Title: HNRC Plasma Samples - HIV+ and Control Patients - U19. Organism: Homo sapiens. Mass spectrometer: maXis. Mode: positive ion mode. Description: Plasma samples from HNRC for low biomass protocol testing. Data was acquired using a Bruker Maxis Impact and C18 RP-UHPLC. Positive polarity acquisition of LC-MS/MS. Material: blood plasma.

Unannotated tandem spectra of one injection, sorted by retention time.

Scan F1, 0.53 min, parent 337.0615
132.0032 : 45.1%;
146.0189 : 36.1%;
175.0454 : 22.4%;
178.0083 : 18.8%;
203.0770 : 26.1%;
204.0240 : 63.5%;
221.0196 : 28.8%;
233.0503 : 17.3%;
279.0559 : 72.2%;
337.0620 : 100.0%

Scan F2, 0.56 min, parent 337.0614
132.0028 : 51.4%;
146.0191 : 41.2%;
175.0454 : 25.6%;
178.0083 : 23.9%;
203.0767 : 31.4%;
204.0241 : 83.4%;
221.0184 : 21.9%;
233.0507 : 18.0%;
279.0562 : 67.8%;
337.0619 : 100.0%

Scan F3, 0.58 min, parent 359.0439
132.0029 : 32.1%;
146.0189 : 17.9%;
175.0468 : 11.9%;
199.9905 : 36.5%;
204.0265 : 28.9%;
255.0330 : 25.4%;
257.0493 : 20.6%;
269.0479 : 100.0%;
301.0391 : 48.3%;
359.0439 : 52.4%

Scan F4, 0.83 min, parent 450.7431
142.1246 : 7.6%;
187.1441 : 100.0%;
188.1486 : 17.5%;
199.1082 : 11.7%;
215.1385 : 10.5%;
251.1133 : 8.1%;
328.1995 : 11.3%;
345.2248 : 12.0%;
366.1814 : 10.4%;
383.2010 : 9.1%

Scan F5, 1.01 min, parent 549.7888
110.0711 : 100.0%;
159.0927 : 17.6%;
165.0777 : 11.3%;
169.0766 : 12.4%;
175.1189 : 31.9%;
271.1793 : 12.9%;
296.1508 : 44.0%;
306.1223 : 11.3%;
324.1452 : 21.3%;
549.7873 : 31.8%

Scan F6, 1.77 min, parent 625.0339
477.9911 : 5.1%;
540.0065 : 13.5%;
558.0201 : 4.3%;
622.0292 : 100.0%;
623.0328 : 20.9%

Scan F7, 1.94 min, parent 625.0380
393.9708 : 3.2%;
455.9860 : 3.5%;
477.9906 : 5.1%;
540.0064 : 13.4%;
558.0154 : 4.5%;
622.0286 : 100.0%;
623.0322 : 19.0%

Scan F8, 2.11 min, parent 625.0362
393.9704 : 3.3%;
475.9935 : 3.1%;
477.9901 : 5.4%;
540.0068 : 12.7%;
558.0164 : 4.1%;
622.0286 : 100.0%;
623.0316 : 16.3%

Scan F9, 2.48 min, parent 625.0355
393.9727 : 3.2%;
455.9872 : 3.5%;
475.9929 : 3.6%;
477.9904 : 5.3%;
540.0057 : 10.5%;
558.0203 : 4.1%;
622.0288 : 100.0%;
623.0312 : 20.1%

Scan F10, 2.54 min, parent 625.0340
477.9893 : 4.7%;
540.0059 : 11.3%;
558.0169 : 4.3%;
622.0286 : 100.0%;
623.0312 : 18.2%

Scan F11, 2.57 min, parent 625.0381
477.9896 : 4.6%;
540.0067 : 11.4%;
558.0176 : 3.5%;
622.0288 : 100.0%;
623.0316 : 19.1%

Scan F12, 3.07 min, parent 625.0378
477.9919 : 4.9%;
540.0064 : 12.6%;
558.0170 : 4.6%;
622.0291 : 100.0%;
623.0300 : 17.0%

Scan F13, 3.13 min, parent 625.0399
477.9894 : 4.5%;
540.0065 : 12.1%;
558.0161 : 3.7%;
622.0288 : 100.0%;
623.0315 : 19.7%

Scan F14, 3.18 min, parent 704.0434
602.0258 : 11.0%;
644.0082 : 100.0%;
645.0032 : 7.1%;
685.9731 : 4.8%

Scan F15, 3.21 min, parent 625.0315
477.9886 : 4.7%;
540.0063 : 11.9%;
558.0175 : 3.8%;
622.0287 : 100.0%;
623.0317 : 18.7%

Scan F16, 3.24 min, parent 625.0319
477.9897 : 4.4%;
540.0062 : 12.1%;
558.0172 : 4.1%;
622.0290 : 100.0%;
623.0325 : 18.9%

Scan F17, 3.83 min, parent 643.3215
110.0721 : 19.5%;
173.1279 : 100.0%;
174.1311 : 7.7%;
175.1201 : 12.1%;
201.1241 : 35.4%;
252.1125 : 10.0%;
272.1589 : 10.3%;
322.1878 : 12.6%;
580.2745 : 8.7%;
602.0250 : 8.0%

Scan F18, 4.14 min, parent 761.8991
86.0955 : 19.3%;
175.1175 : 19.5%;
187.1429 : 18.8%;
201.1237 : 100.0%;
229.1193 : 59.6%;
254.1477 : 21.9%;
286.1378 : 35.0%;
369.1771 : 39.7%;
379.2082 : 62.5%;
387.1877 : 29.7%

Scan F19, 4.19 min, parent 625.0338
393.9690 : 3.1%;
413.9786 : 4.0%;
415.9724 : 3.4%;
475.9964 : 6.6%;
477.9881 : 9.0%;
540.0077 : 16.6%;
541.0142 : 3.1%;
558.0186 : 4.9%;
622.0276 : 100.0%;
623.0298 : 25.6%

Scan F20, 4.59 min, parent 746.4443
120.0804 : 23.9%;
169.1342 : 100.0%;
197.1282 : 52.5%;
199.1772 : 25.4%;
227.1759 : 24.2%;
276.1686 : 16.6%;
310.2115 : 29.2%;
633.3585 : 66.5%;
633.8605 : 47.4%;
634.3674 : 20.2%

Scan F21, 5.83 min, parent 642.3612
122.0593 : 8.4%;
152.0705 : 11.2%;
188.0923 : 34.7%;
220.0371 : 8.0%;
339.2895 : 100.0%;
340.2937 : 17.1%;
540.3072 : 17.9%;
541.3145 : 6.6%;
558.3182 : 37.8%;
559.3245 : 12.5%

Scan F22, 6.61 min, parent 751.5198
341.3022 : 3.0%;
751.5192 : 100.0%

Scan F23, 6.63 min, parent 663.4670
425.2853 : 0.5%;
661.4290 : 0.7%;
663.4656 : 100.0%

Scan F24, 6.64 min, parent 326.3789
184.2074 : 2.1%;
186.2216 : 22.8%;
187.2233 : 4.3%;
188.2278 : 2.1%;
326.3780 : 100.0%

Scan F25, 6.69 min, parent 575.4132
535.3353 : 1.7%;
572.0344 : 1.3%;
573.3730 : 2.1%;
573.4500 : 1.2%;
575.4121 : 100.0%

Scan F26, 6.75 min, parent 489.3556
341.2455 : 3.5%;
487.3596 : 100.0%;
489.3555 : 19.9%

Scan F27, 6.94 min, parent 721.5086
373.2129 : 5.9%;
719.4944 : 3.0%;
721.5079 : 100.0%

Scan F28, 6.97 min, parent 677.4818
343.1972 : 5.1%;
349.1335 : 3.4%;
349.2088 : 34.2%;
349.2651 : 4.5%;
350.2168 : 8.6%;
353.2675 : 5.7%;
361.1967 : 2.8%;
675.4222 : 3.3%;
675.4874 : 4.5%;
677.4799 : 100.0%

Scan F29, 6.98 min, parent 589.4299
123.0829 : 0.5%;
123.1198 : 0.6%;
311.1342 : 0.5%;
343.2243 : 0.7%;
475.9952 : 0.9%;
558.0239 : 0.9%;
559.0095 : 0.5%;
587.4363 : 1.0%;
589.4286 : 100.0%

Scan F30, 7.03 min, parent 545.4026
123.1192 : 2.1%;
147.0786 : 1.8%;
181.0821 : 2.0%;
189.0058 : 2.3%;
509.3219 : 3.5%;
511.3387 : 4.3%;
512.3466 : 2.3%;
543.3221 : 1.9%;
543.3943 : 10.2%;
545.4020 : 100.0%

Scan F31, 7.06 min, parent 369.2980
139.0739 : 6.1%;
195.0689 : 5.3%;
325.3274 : 5.9%;
367.2243 : 5.8%;
369.2962 : 100.0%

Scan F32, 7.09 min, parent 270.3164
85.1029 : 1.7%;
88.0765 : 1.5%;
102.1286 : 4.7%;
158.1904 : 2.5%;
184.2072 : 3.4%;
186.2207 : 37.0%;
187.2257 : 3.2%;
230.1404 : 2.4%;
254.2467 : 6.1%;
270.3150 : 100.0%

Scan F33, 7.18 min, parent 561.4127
281.1717 : 9.3%;
283.1866 : 5.4%;
337.2362 : 4.5%;
339.2512 : 10.2%;
340.2512 : 2.3%;
558.3873 : 2.9%;
559.1302 : 43.7%;
559.3487 : 2.2%;
559.3986 : 13.3%;
561.4116 : 100.0%

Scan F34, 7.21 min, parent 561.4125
247.1664 : 2.9%;
281.1712 : 13.6%;
282.1757 : 2.6%;
283.1859 : 3.9%;
337.2321 : 4.0%;
339.2507 : 27.1%;
340.2536 : 3.3%;
559.1310 : 5.9%;
559.3979 : 20.2%;
561.4127 : 100.0%

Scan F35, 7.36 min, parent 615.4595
125.0952 : 3.5%;
171.1028 : 3.0%;
274.1147 : 2.8%;
539.9979 : 5.6%;
599.4628 : 8.1%;
600.4651 : 3.3%;
613.4407 : 25.0%;
615.4594 : 100.0%

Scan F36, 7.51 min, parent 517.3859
97.1020 : 9.8%;
123.0404 : 9.2%;
145.1015 : 14.6%;
163.1506 : 11.0%;
381.2956 : 14.8%;
481.3256 : 9.7%;
501.3904 : 11.4%;
503.4115 : 16.2%;
515.3807 : 29.1%;
517.3842 : 100.0%

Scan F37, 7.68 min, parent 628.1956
223.0644 : 38.1%;
225.0423 : 16.5%;
281.0492 : 15.4%;
285.0094 : 26.9%;
299.0629 : 31.3%;
355.0695 : 100.0%;
356.0705 : 28.6%;
357.0686 : 15.6%;
359.0293 : 24.2%;
371.1018 : 15.6%

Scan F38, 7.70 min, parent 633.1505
223.0654 : 10.4%;
285.0090 : 5.4%;
287.0033 : 4.5%;
355.0637 : 4.2%;
356.0748 : 5.7%;
357.0668 : 8.0%;
373.0982 : 5.2%;
461.3422 : 4.7%;
631.4520 : 7.3%;
633.1473 : 100.0%

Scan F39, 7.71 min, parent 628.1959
223.0632 : 63.7%;
224.0652 : 22.0%;
225.0449 : 31.5%;
281.0522 : 26.0%;
285.0110 : 21.6%;
299.0635 : 61.5%;
355.0692 : 100.0%;
356.0700 : 44.6%;
359.0264 : 20.6%;
625.0348 : 23.2%

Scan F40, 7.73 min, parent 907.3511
640.4531 : 2.6%;
739.3840 : 5.6%;
907.3513 : 100.0%

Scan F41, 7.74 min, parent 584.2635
286.1330 : 6.4%;
299.1394 : 100.0%;
300.1430 : 17.4%;
301.1441 : 4.5%;
476.0013 : 3.8%;
558.0159 : 14.4%

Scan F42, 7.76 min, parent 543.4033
119.0853 : 3.7%;
209.0788 : 3.3%;
261.1446 : 10.8%;
262.1533 : 3.1%;
265.1772 : 9.9%;
325.2111 : 5.7%;
540.4826 : 3.2%;
541.3810 : 6.5%;
541.4289 : 10.0%;
543.4050 : 100.0%

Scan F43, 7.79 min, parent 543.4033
113.1021 : 2.4%;
193.1174 : 2.3%;
261.1405 : 4.2%;
263.1635 : 6.1%;
265.1753 : 6.2%;
347.0768 : 3.5%;
527.4039 : 2.6%;
541.3867 : 2.9%;
541.4184 : 3.2%;
543.4012 : 100.0%

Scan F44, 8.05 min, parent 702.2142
223.0637 : 35.7%;
281.0534 : 16.7%;
285.0090 : 23.7%;
299.0617 : 38.1%;
355.0700 : 100.0%;
356.0705 : 37.7%;
357.0681 : 14.9%;
359.0269 : 38.7%;
371.1018 : 24.8%;
429.0868 : 17.0%

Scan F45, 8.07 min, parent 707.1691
223.0629 : 4.8%;
225.0535 : 3.7%;
281.0539 : 2.7%;
299.0627 : 3.2%;
355.0685 : 5.8%;
356.0714 : 3.4%;
357.0697 : 7.4%;
358.0710 : 3.1%;
359.0281 : 4.1%;
707.1689 : 100.0%

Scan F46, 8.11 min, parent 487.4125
209.0859 : 5.5%;
263.0828 : 6.2%;
319.1466 : 13.5%;
375.2079 : 20.1%;
485.3090 : 6.6%;
485.3891 : 30.4%;
487.4126 : 100.0%

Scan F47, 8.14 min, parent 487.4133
263.0854 : 5.1%;
319.1455 : 7.6%;
375.2129 : 7.8%;
485.3922 : 18.6%;
487.4113 : 100.0%

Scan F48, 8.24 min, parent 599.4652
67.9644 : 7.5%;
95.0824 : 7.8%;
161.1285 : 8.7%;
263.2440 : 9.8%;
441.3058 : 9.2%;
558.0200 : 15.2%;
597.4533 : 28.2%;
599.4619 : 100.0%

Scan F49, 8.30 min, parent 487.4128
159.1166 : 5.2%;
485.3889 : 23.4%;
487.4123 : 100.0%

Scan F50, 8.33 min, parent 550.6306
109.1004 : 3.4%;
139.0741 : 3.3%;
355.0710 : 4.2%;
494.0079 : 5.7%;
532.4774 : 3.5%;
547.3885 : 5.6%;
547.4346 : 5.4%;
548.3957 : 3.6%;
548.4740 : 5.0%;
550.6295 : 100.0%

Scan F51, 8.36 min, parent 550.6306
109.1007 : 4.0%;
123.1176 : 4.7%;
135.1186 : 6.8%;
151.1464 : 4.0%;
184.8894 : 4.7%;
282.2856 : 3.8%;
494.0096 : 6.7%;
547.3789 : 4.0%;
547.4647 : 6.9%;
550.6291 : 100.0%

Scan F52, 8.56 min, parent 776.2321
223.0634 : 39.0%;
281.0508 : 15.7%;
285.0094 : 17.9%;
299.0612 : 34.9%;
355.0698 : 100.0%;
356.0705 : 31.2%;
357.0688 : 20.4%;
359.0291 : 30.6%;
371.1007 : 40.1%;
429.0871 : 21.5%

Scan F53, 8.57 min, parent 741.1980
149.0440 : 35.4%;
167.0548 : 26.8%;
225.0419 : 33.2%;
239.0952 : 36.8%;
281.0507 : 51.9%;
299.0622 : 100.0%;
300.0610 : 45.7%;
301.0600 : 24.5%;
359.0279 : 66.3%;
415.0331 : 31.0%

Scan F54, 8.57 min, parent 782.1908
223.0617 : 6.9%;
225.0438 : 7.3%;
285.0095 : 8.4%;
299.0610 : 7.8%;
301.0580 : 7.1%;
355.0714 : 7.6%;
356.0723 : 12.1%;
357.0689 : 20.5%;
361.0241 : 8.3%;
782.1913 : 100.0%

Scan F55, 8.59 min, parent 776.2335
223.0638 : 30.4%;
225.0435 : 14.6%;
285.0081 : 18.5%;
299.0623 : 35.2%;
355.0693 : 100.0%;
356.0739 : 24.5%;
357.0684 : 23.4%;
359.0292 : 26.7%;
371.1019 : 24.3%;
429.0913 : 22.6%

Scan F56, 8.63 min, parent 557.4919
211.0935 : 5.2%;
391.2056 : 9.8%;
554.8718 : 5.4%;
555.4737 : 21.0%;
557.4908 : 100.0%

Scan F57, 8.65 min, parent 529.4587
109.1021 : 2.5%;
190.9000 : 6.6%;
527.4002 : 5.0%;
527.4406 : 21.2%;
529.4592 : 100.0%

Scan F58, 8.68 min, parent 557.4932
121.0666 : 6.2%;
131.0692 : 5.8%;
167.0676 : 5.6%;
193.0859 : 8.6%;
271.1064 : 5.4%;
554.3661 : 7.5%;
555.3751 : 7.5%;
555.4705 : 22.9%;
557.4890 : 100.0%

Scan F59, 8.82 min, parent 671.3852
123.0407 : 6.8%;
531.4736 : 4.3%;
532.4803 : 4.3%;
669.4711 : 15.7%;
669.5356 : 12.2%;
671.3812 : 100.0%

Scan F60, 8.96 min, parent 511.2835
109.0993 : 9.6%;
142.9378 : 100.0%;
223.0948 : 5.7%;
318.7903 : 5.5%;
336.7994 : 6.0%;
363.7923 : 8.2%
